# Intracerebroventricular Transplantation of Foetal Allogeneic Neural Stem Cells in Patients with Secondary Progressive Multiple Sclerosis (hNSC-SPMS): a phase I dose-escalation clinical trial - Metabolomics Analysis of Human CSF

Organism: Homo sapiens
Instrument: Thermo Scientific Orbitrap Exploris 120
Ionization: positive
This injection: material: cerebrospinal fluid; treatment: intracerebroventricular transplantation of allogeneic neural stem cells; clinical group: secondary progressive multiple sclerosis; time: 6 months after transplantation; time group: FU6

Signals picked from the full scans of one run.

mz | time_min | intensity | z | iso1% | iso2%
795.609 | 2.53 | 6.3e4 | - | - | -
406.748 | 2.53 | 5.9e4 | - | - | -
431.068 | 2.53 | 2.0e5 | 1 | 31 | 23
562.111 | 2.53 | 1.4e5 | - | - | -
449.079 | 2.53 | 1.4e5 | - | - | -
595.382 | 2.53 | 1.1e5 | - | - | -
590.427 | 2.53 | 7.8e4 | 1 | 40 | -
161.997 | 2.53 | 6.2e4 | - | - | -
784.078 | 2.54 | 1.5e5 | - | - | -
776.233 | 2.54 | 1.4e5 | 1 | 74 | 45
563.108 | 2.54 | 9.6e4 | - | - | -
105.954 | 2.54 | 8.1e5 | - | - | -
792.552 | 2.54 | 1.7e5 | - | - | -
551.356 | 2.54 | 1.7e5 | 1 | 27 | -
770.062 | 2.54 | 1.3e5 | 2 | 120 | -
546.400 | 2.54 | 1.0e5 | - | - | -
809.084 | 2.54 | 9.6e4 | - | - | -
171.149 | 2.54 | 8.0e4 | - | - | -
869.223 | 2.54 | 7.6e4 | - | - | -
850.251 | 2.54 | 5.6e4 | - | - | -
561.111 | 2.55 | 3.4e5 | - | - | -
507.329 | 2.55 | 2.6e5 | 1 | 28 | -
147.977 | 2.55 | 2.2e5 | - | - | -
781.188 | 2.55 | 1.5e5 | 1 | 60 | -
634.151 | 2.55 | 1.3e5 | - | - | -
554.176 | 2.55 | 1.1e5 | - | - | -
688.162 | 2.55 | 8.7e4 | 1 | 66 | -
819.069 | 2.55 | 8.1e4 | - | - | -
498.901 | 2.55 | 6.9e4 | - | - | -
695.413 | 2.55 | 5.6e4 | - | - | -
621.078 | 2.55 | 5.4e4 | - | - | -
651.125 | 2.55 | 5.2e4 | - | - | -
303.253 | 2.55 | 3.8e5 | - | - | -
285.242 | 2.55 | 3.0e5 | - | - | -
346.272 | 2.55 | 2.0e5 | 1 | 24 | -
917.153 | 2.55 | 7.9e4 | - | - | -
618.102 | 2.56 | 2.8e5 | 1 | 63 | 40
463.303 | 2.56 | 2.1e5 | 1 | 23 | -
623.057 | 2.56 | 1.5e5 | - | - | -
560.132 | 2.56 | 9.9e4 | - | - | -
324.290 | 2.56 | 7.8e4 | - | - | -
806.061 | 2.56 | 7.6e4 | - | - | -
693.117 | 2.56 | 5.2e4 | - | - | -
458.348 | 2.56 | 5.2e4 | - | - | -
828.559 | 2.56 | 5.0e4 | - | - | -
419.277 | 2.56 | 2.2e5 | - | - | -
392.314 | 2.56 | 2.1e5 | - | - | -
87.092 | 2.56 | 1.4e5 | - | - | -
820.583 | 2.56 | 1.2e5 | 2 | 55 | -
503.356 | 2.56 | 9.7e4 | - | - | -
370.332 | 2.56 | 9.0e4 | - | - | -
216.923 | 2.56 | 7.3e4 | - | - | -
785.085 | 2.56 | 6.5e4 | - | - | -
373.295 | 2.56 | 5.9e4 | - | - | -
877.574 | 2.56 | 5.7e4 | - | - | -
113.071 | 2.56 | 6.6e5 | - | - | -
124.087 | 2.56 | 4.9e5 | - | - | -
390.298 | 2.56 | 1.8e5 | 1 | 30 | -
404.236 | 2.56 | 1.8e5 | - | - | -
278.248 | 2.56 | 1.5e5 | - | - | -
769.561 | 2.56 | 1.3e5 | - | - | -
334.311 | 2.56 | 1.2e5 | - | - | -
363.251 | 2.56 | 8.8e4 | - | - | -
375.251 | 2.56 | 8.7e4 | - | - | -
822.093 | 2.56 | 6.0e4 | - | - | -
754.060 | 2.56 | 5.5e4 | - | - | -
555.177 | 2.56 | 5.3e4 | - | - | -
368.316 | 2.57 | 1.2e5 | - | - | -
271.227 | 2.57 | 6.9e4 | - | - | -
829.062 | 2.57 | 6.5e4 | - | - | -
459.330 | 2.57 | 1.1e5 | - | - | -
454.374 | 2.57 | 5.9e4 | - | - | -
415.303 | 2.58 | 4.2e5 | - | - | -
207.033 | 2.58 | 2.6e5 | - | - | -
242.074 | 2.58 | 2.1e5 | - | - | -
816.588 | 2.58 | 2.0e5 | 1 | 65 | -
207.087 | 2.58 | 1.9e5 | - | - | -
207.030 | 2.58 | 1.3e5 | - | - | -
767.069 | 2.58 | 9.8e4 | - | - | -
484.151 | 2.59 | 8.0e5 | - | - | -
73.047 | 2.59 | 6.3e5 | - | - | -
754.536 | 2.59 | 5.0e5 | 1 | 37 | -
725.557 | 2.59 | 5.0e5 | 1 | 23 | -
300.061 | 2.59 | 5.0e5 | - | - | -
508.189 | 2.59 | 4.8e5 | 1 | 37 | -
150.044 | 2.59 | 4.8e5 | - | - | -
177.040 | 2.59 | 4.7e5 | - | - | -
830.568 | 2.59 | 4.5e5 | 1 | 47 | -
375.095 | 2.59 | 4.0e5 | - | - | -
301.059 | 2.59 | 3.7e5 | - | - | -
264.090 | 2.59 | 3.5e5 | - | - | -
282.051 | 2.59 | 3.3e5 | - | - | -
788.557 | 2.59 | 3.2e5 | - | - | -
225.043 | 2.59 | 3.0e5 | - | - | -
249.059 | 2.59 | 2.3e5 | - | - | -
338.109 | 2.59 | 2.3e5 | - | - | -
733.558 | 2.59 | 2.0e5 | - | - | -
751.573 | 2.59 | 2.0e5 | - | - | -
851.559 | 2.59 | 1.9e5 | - | - | -
147.064 | 2.59 | 1.8e5 | - | - | -
169.035 | 2.59 | 1.6e5 | - | - | -
359.028 | 2.59 | 1.6e5 | - | - | -
469.083 | 2.59 | 1.6e5 | - | - | -
147.066 | 2.59 | 1.5e5 | - | - | -
341.266 | 2.59 | 1.5e5 | - | - | -
382.044 | 2.59 | 1.5e5 | - | - | -
791.577 | 2.59 | 1.5e5 | - | - | -
140.068 | 2.59 | 1.3e5 | - | - | -
79.029 | 2.59 | 1.1e5 | - | - | -
267.000 | 2.59 | 1.1e5 | - | - | -
470.090 | 2.59 | 7.0e5 | 1 | 27 | 22
327.251 | 2.59 | 5.6e5 | - | - | -
174.040 | 2.59 | 4.2e5 | - | - | -
191.071 | 2.59 | 3.8e5 | - | - | -
874.554 | 2.59 | 3.0e5 | 1 | 35 | -
856.583 | 2.59 | 2.6e5 | - | - | -
756.552 | 2.59 | 2.0e5 | - | - | -
284.331 | 2.59 | 1.6e5 | - | - | -
814.572 | 2.59 | 1.6e5 | - | - | -
308.026 | 2.59 | 1.5e5 | - | - | -
900.570 | 2.59 | 1.5e5 | - | - | -
797.589 | 2.59 | 1.3e5 | - | - | -
836.613 | 2.59 | 1.1e5 | - | - | -
217.105 | 2.59 | 1.1e5 | - | - | -
374.303 | 2.59 | 1.0e5 | - | - | -
100.076 | 2.59 | 9.8e4 | - | - | -
818.567 | 2.60 | 1.3e5 | - | - | -
313.274 | 2.60 | 1.1e5 | - | - | -
883.540 | 2.60 | 1.1e5 | - | - | -
632.154 | 2.60 | 3.0e5 | - | - | -
781.053 | 2.60 | 2.8e5 | - | - | -
819.573 | 2.60 | 1.9e5 | - | - | -
917.153 | 2.60 | 1.6e5 | 1 | 88 | -
852.231 | 2.61 | 7.0e5 | 1 | 79 | 50
303.253 | 2.61 | 4.4e5 | - | - | -
931.204 | 2.61 | 2.5e5 | - | - | -
340.358 | 2.61 | 1.8e5 | - | - | -
933.204 | 2.61 | 1.8e5 | 1 | 49 | -
412.093 | 2.61 | 1.6e5 | - | - | -
283.224 | 2.61 | 2.6e5 | - | - | -
561.111 | 2.61 | 2.1e5 | 1 | 39 | 27
154.990 | 2.61 | 8.9e4 | - | - | -
112.018 | 2.61 | 7.7e4 | - | - | -
764.180 | 2.61 | 7.0e4 | - | - | -
727.143 | 2.61 | 5.3e4 | - | - | -
702.214 | 2.61 | 8.7e5 | 1 | 54 | 40
270.279 | 2.61 | 5.5e5 | 1 | 18 | -
145.979 | 2.61 | 5.4e5 | - | - | -
771.070 | 2.61 | 1.5e5 | - | - | -
100.112 | 2.61 | 8.1e4 | - | - | -
928.248 | 2.61 | 7.9e4 | - | - | -
75.100 | 2.61 | 7.8e4 | - | - | -
927.250 | 2.61 | 7.4e4 | - | - | -
822.092 | 2.61 | 5.4e4 | - | - | -
366.373 | 2.62 | 2.7e5 | - | - | -
540.124 | 2.62 | 1.3e5 | - | - | -
131.962 | 2.62 | 1.0e5 | - | - | -
711.166 | 2.62 | 7.3e4 | - | - | -
545.080 | 2.62 | 2.0e5 | 1 | 35 | -
556.156 | 2.62 | 1.4e5 | - | - | -
424.272 | 2.62 | 1.3e5 | - | - | -
105.954 | 2.63 | 7.9e5 | - | - | -
613.148 | 2.63 | 6.4e5 | 1 | 43 | -
110.020 | 2.63 | 5.0e5 | - | - | -
711.128 | 2.63 | 3.5e5 | 1 | 44 | 38
147.977 | 2.63 | 2.5e5 | - | - | -
783.167 | 2.63 | 2.0e5 | 1 | 40 | 50
447.100 | 2.63 | 1.6e5 | 1 | 39 | -
679.418 | 2.63 | 1.4e5 | - | - | -
521.118 | 2.63 | 1.4e5 | 1 | 35 | -
651.104 | 2.63 | 6.1e4 | - | - | -
184.986 | 2.63 | 6.1e4 | - | - | -
600.469 | 2.63 | 2.3e5 | - | - | -
373.081 | 2.63 | 1.8e5 | - | - | -
356.069 | 2.63 | 1.4e5 | - | - | -
706.173 | 2.63 | 1.1e5 | - | - | -
778.212 | 2.63 | 1.1e5 | 1 | 64 | 51
357.067 | 2.63 | 1.0e5 | - | - | -
572.151 | 2.63 | 7.2e4 | - | - | -
356.294 | 2.63 | 5.7e4 | - | - | -
810.093 | 2.63 | 5.1e4 | - | - | -
566.889 | 2.63 | 5.1e4 | - | - | -
228.232 | 2.64 | 5.2e5 | - | - | -
913.198 | 2.64 | 1.4e5 | 1 | 71 | -
912.198 | 2.64 | 1.4e5 | - | - | -
773.589 | 2.64 | 5.4e4 | - | - | -
561.398 | 2.64 | 5.5e5 | 1 | 38 | -
556.442 | 2.64 | 4.2e5 | 1 | 27 | -
605.424 | 2.64 | 3.1e5 | - | - | -
554.176 | 2.64 | 2.3e5 | - | - | -
343.286 | 2.64 | 1.7e5 | 2 | 43 | -
350.305 | 2.64 | 1.6e5 | - | - | -
632.154 | 2.64 | 1.5e5 | - | - | -
423.308 | 2.64 | 1.4e5 | - | - | -
745.154 | 2.64 | 9.0e4 | 1 | 71 | 58
593.158 | 2.64 | 8.3e4 | - | - | -
538.182 | 2.64 | 7.7e4 | - | - | -
813.685 | 2.64 | 7.4e4 | - | - | -
556.173 | 2.64 | 6.5e4 | - | - | -
814.624 | 2.64 | 5.1e4 | - | - | -
637.306 | 2.65 | 6.3e5 | 1 | 42 | -
372.287 | 2.65 | 2.3e5 | 1 | 23 | -
700.315 | 2.65 | 2.1e5 | - | - | -
713.107 | 2.65 | 1.9e5 | - | - | -
727.275 | 2.65 | 1.6e5 | - | - | -
737.503 | 2.65 | 1.2e5 | - | - | -
682.363 | 2.65 | 8.0e4 | - | - | -
161.997 | 2.65 | 6.6e4 | - | - | -
680.348 | 2.65 | 7.8e4 | - | - | -
105.954 | 2.65 | 7.7e5 | - | - | -
688.521 | 2.65 | 2.2e5 | - | - | -
693.476 | 2.65 | 1.9e5 | - | - | -
348.287 | 2.65 | 7.3e4 | - | - | -
110.522 | 2.65 | 5.0e4 | - | - | -
613.148 | 2.66 | 5.8e5 | - | - | -
615.145 | 2.66 | 1.8e5 | - | - | -
732.610 | 2.66 | 5.7e4 | - | - | -
468.390 | 2.66 | 9.1e5 | 1 | 26 | -
512.416 | 2.66 | 8.6e5 | 1 | 25 | 5
517.371 | 2.66 | 8.5e5 | 1 | 33 | -
649.450 | 2.66 | 3.0e5 | 1 | 46 | -
644.495 | 2.66 | 2.7e5 | 1 | 33 | -
658.206 | 2.66 | 2.0e5 | 1 | 42 | 41
329.160 | 2.66 | 1.5e5 | - | - | -
657.112 | 2.66 | 1.4e5 | - | - | -
651.104 | 2.66 | 1.3e5 | - | - | -
762.181 | 2.66 | 9.4e4 | 1 | 64 | -
271.227 | 2.66 | 7.6e4 | - | - | -
771.609 | 2.66 | 5.3e4 | - | - | -
254.248 | 2.67 | 1.4e5 | - | - | -
853.231 | 2.68 | 7.5e5 | - | - | -
858.186 | 2.68 | 6.0e5 | - | - | -
794.567 | 2.68 | 5.1e5 | - | - | -
600.469 | 2.68 | 4.7e5 | 1 | 30 | -
782.061 | 2.68 | 4.3e5 | 1 | 51 | -
605.424 | 2.68 | 4.1e5 | 1 | 45 | -
380.337 | 2.68 | 3.6e5 | - | - | -
713.107 | 2.68 | 3.5e5 | 1 | 47 | 28
807.069 | 2.68 | 3.3e5 | 1 | 77 | -
796.077 | 2.68 | 3.2e5 | 1 | 45 | 24
531.274 | 2.68 | 2.2e5 | 1 | 45 | -
708.151 | 2.68 | 2.1e5 | - | - | -
769.561 | 2.68 | 1.6e5 | - | - | -
89.507 | 2.68 | 1.5e5 | - | - | -
710.150 | 2.68 | 1.1e5 | - | - | -
821.085 | 2.68 | 1.0e5 | 2 | 108 | -
771.574 | 2.68 | 9.5e4 | 2 | 89 | -
815.552 | 2.68 | 8.3e4 | - | - | -
765.559 | 2.68 | 5.2e4 | - | - | -
80.050 | 2.68 | 5.6e5 | - | - | -
424.363 | 2.68 | 5.6e5 | 1 | 24 | -
427.303 | 2.68 | 2.7e5 | - | - | -
553.256 | 2.68 | 2.5e5 | 1 | 28 | -
545.080 | 2.68 | 2.5e5 | 1 | 34 | 28
548.301 | 2.68 | 2.3e5 | 1 | 43 | -
792.552 | 2.68 | 2.1e5 | 2 | 115 | -
806.061 | 2.68 | 1.3e5 | - | - | -
69.045 | 2.68 | 1.1e5 | - | - | -
819.069 | 2.68 | 1.1e5 | - | - | -
540.125 | 2.68 | 9.5e4 | - | - | -
828.559 | 2.68 | 6.5e4 | 2 | 80 | -
561.398 | 2.69 | 6.8e5 | 1 | 31 | -
556.442 | 2.69 | 4.5e5 | - | - | -
763.085 | 2.69 | 1.6e5 | 1 | 67 | -
690.141 | 2.69 | 1.5e5 | 1 | 69 | -
655.104 | 2.69 | 1.0e5 | - | - | -
789.619 | 2.69 | 8.0e4 | - | - | -
896.546 | 2.69 | 6.0e4 | 2 | 61 | -
767.070 | 2.69 | 5.5e4 | - | - | -
767.544 | 2.69 | 5.3e4 | 2 | 73 | -
171.943 | 2.69 | 3.5e5 | - | - | -
392.314 | 2.69 | 1.7e5 | - | - | -
173.941 | 2.69 | 1.4e5 | - | - | -
228.232 | 2.69 | 1.2e5 | - | - | -
734.570 | 2.69 | 8.2e4 | - | - | -
691.314 | 2.69 | 6.9e4 | - | - | -
336.130 | 2.70 | 9.0e5 | - | - | -
313.114 | 2.70 | 7.7e5 | - | - | -
135.003 | 2.70 | 4.4e5 | - | - | -
300.061 | 2.70 | 2.2e5 | - | - | -
301.059 | 2.70 | 1.6e5 | - | - | -
337.129 | 2.70 | 1.3e5 | - | - | -
427.246 | 2.70 | 1.2e5 | - | - | -
744.591 | 2.70 | 1.2e5 | 1 | 45 | -
338.127 | 2.70 | 9.4e4 | - | - | -
228.196 | 2.70 | 9.3e4 | - | - | -
171.149 | 2.70 | 9.2e4 | - | - | -
773.074 | 2.70 | 8.7e4 | - | - | -
796.621 | 2.70 | 8.3e4 | - | - | -
338.109 | 2.70 | 7.6e4 | - | - | -
282.051 | 2.70 | 6.9e4 | - | - | -
229.141 | 2.70 | 6.0e4 | - | - | -
822.091 | 2.70 | 5.3e4 | 2 | 92 | -
397.292 | 2.70 | 5.3e4 | - | - | -
113.071 | 2.70 | 7.6e5 | - | - | -
83.060 | 2.70 | 7.4e5 | - | - | -
512.416 | 2.70 | 6.1e5 | 1 | 33 | -
124.087 | 2.70 | 5.9e5 | - | - | -
793.559 | 2.70 | 4.0e5 | 2 | 78 | -
795.069 | 2.70 | 3.8e5 | 2 | 101 | -
281.051 | 2.70 | 3.4e5 | - | - | -
322.078 | 2.70 | 3.3e5 | - | - | -
796.583 | 2.70 | 2.5e5 | - | - | -
316.092 | 2.70 | 2.1e5 | - | - | -
87.092 | 2.70 | 2.0e5 | - | - | -
770.568 | 2.70 | 1.9e5 | - | - | -
317.090 | 2.70 | 1.5e5 | - | - | -
314.113 | 2.70 | 1.3e5 | - | - | -
820.076 | 2.70 | 1.2e5 | 2 | 148 | -
158.096 | 2.70 | 1.0e5 | - | - | -
264.090 | 2.70 | 7.9e4 | - | - | -
166.097 | 2.70 | 6.2e4 | - | - | -
324.075 | 2.70 | 6.0e4 | - | - | -
115.073 | 2.70 | 5.5e4 | - | - | -
805.054 | 2.70 | 5.0e4 | - | - | -
373.081 | 2.70 | 6.2e4 | - | - | -
816.055 | 2.70 | 5.4e4 | - | - | -
468.390 | 2.71 | 7.7e5 | 1 | 22 | -
857.186 | 2.71 | 6.8e5 | - | - | -
854.229 | 2.71 | 6.4e5 | - | - | -
570.171 | 2.71 | 6.4e5 | 1 | 46 | 24
859.184 | 2.71 | 4.9e5 | 1 | 56 | 26
521.118 | 2.71 | 2.4e5 | - | - | -
336.326 | 2.71 | 6.9e5 | 1 | 19 | -
105.954 | 2.71 | 6.1e5 | - | - | -
376.319 | 2.71 | 4.7e5 | 1 | 25 | -
636.131 | 2.71 | 2.5e5 | - | - | -
505.087 | 2.71 | 2.2e5 | 1 | 31 | 32
820.192 | 2.71 | 1.1e5 | - | - | -
613.148 | 2.71 | 5.6e4 | - | - | -
523.098 | 2.71 | 5.4e4 | - | - | -
425.110 | 2.72 | 6.9e5 | 1 | 27 | 15
403.128 | 2.72 | 2.6e5 | - | - | -
817.193 | 2.72 | 2.1e5 | 1 | 71 | -
420.154 | 2.72 | 1.3e5 | - | - | -
424.364 | 2.72 | 5.7e5 | 1 | 21 | -
763.084 | 2.72 | 1.7e5 | 1 | 67 | -
655.104 | 2.72 | 1.4e5 | 1 | 65 | 31
690.141 | 2.72 | 1.0e5 | - | - | -
372.287 | 2.72 | 7.9e4 | - | - | -
350.305 | 2.72 | 5.9e4 | - | - | -
380.337 | 2.73 | 6.1e5 | 1 | 20 | -
695.097 | 2.73 | 5.2e4 | 1 | 60 | -
105.954 | 2.73 | 6.3e5 | - | - | -
263.237 | 2.73 | 2.9e5 | - | - | -
840.158 | 2.73 | 2.0e5 | 1 | 74 | 68
363.311 | 2.73 | 2.0e5 | - | - | -
124.087 | 2.74 | 5.6e5 | - | - | -
113.071 | 2.74 | 5.3e5 | - | - | -
336.311 | 2.74 | 4.0e5 | - | - | -
819.191 | 2.74 | 1.3e5 | - | - | -
621.078 | 2.74 | 9.8e4 | - | - | -
125.071 | 2.74 | 6.7e4 | - | - | -
427.303 | 2.74 | 8.2e5 | 1 | 27 | -
319.284 | 2.74 | 2.2e5 | - | - | -
87.092 | 2.74 | 2.1e5 | - | - | -
101.071 | 2.74 | 7.9e4 | - | - | -
635.148 | 2.74 | 7.8e4 | - | - | -
387.311 | 2.74 | 7.6e4 | - | - | -
88.076 | 2.74 | 7.2e4 | - | - | -
616.123 | 2.74 | 5.9e4 | - | - | -
248.170 | 2.74 | 5.0e4 | - | - | -
845.114 | 2.75 | 2.7e5 | 1 | 72 | 62
102.128 | 2.75 | 2.5e5 | - | - | -
304.300 | 2.75 | 6.8e4 | - | - | -
707.492 | 2.75 | 6.1e4 | - | - | -
247.167 | 2.75 | 3.0e5 | - | - | -
348.287 | 2.75 | 1.9e5 | - | - | -
781.191 | 2.75 | 1.1e5 | 1 | 66 | -
872.182 | 2.76 | 1.5e5 | - | - | -
780.191 | 2.76 | 1.2e5 | - | - | -
153.139 | 2.76 | 5.9e4 | - | - | -
785.146 | 2.76 | 2.0e5 | 1 | 62 | 50
663.466 | 2.76 | 1.1e5 | 1 | 38 | -
141.102 | 2.76 | 7.3e4 | - | - | -
923.194 | 2.76 | 6.0e4 | - | - | -
297.240 | 2.77 | 2.6e5 | 1 | 31 | -
880.188 | 2.77 | 9.9e4 | - | - | -
88.112 | 2.77 | 7.4e4 | - | - | -
876.267 | 2.77 | 3.4e5 | 1 | 68 | -
878.285 | 2.77 | 2.6e5 | 1 | 77 | 65
873.179 | 2.77 | 1.6e5 | 1 | 55 | 30
521.136 | 2.77 | 1.1e5 | - | - | -
515.356 | 2.77 | 1.1e5 | - | - | -
658.510 | 2.77 | 9.5e4 | 1 | 64 | -
820.211 | 2.77 | 6.8e4 | - | - | -
355.070 | 2.78 | 3.7e5 | 1 | 30 | 17
614.484 | 2.78 | 2.3e5 | 1 | 35 | -
593.158 | 2.78 | 1.9e5 | 1 | 40 | 27
722.186 | 2.78 | 1.8e5 | 1 | 65 | 38
520.139 | 2.78 | 1.3e5 | - | - | -
667.177 | 2.78 | 1.3e5 | 1 | 48 | 39
881.284 | 2.78 | 1.1e5 | 1 | 45 | -
308.026 | 2.78 | 9.0e4 | - | - | -
746.607 | 2.78 | 5.8e4 | - | - | -
837.619 | 2.78 | 5.2e4 | - | - | -
924.197 | 2.78 | 5.0e4 | - | - | -
860.205 | 2.78 | 8.5e5 | 1 | 34 | 12
716.230 | 2.78 | 4.0e5 | 1 | 61 | -
877.189 | 2.78 | 2.6e5 | 1 | 81 | 82
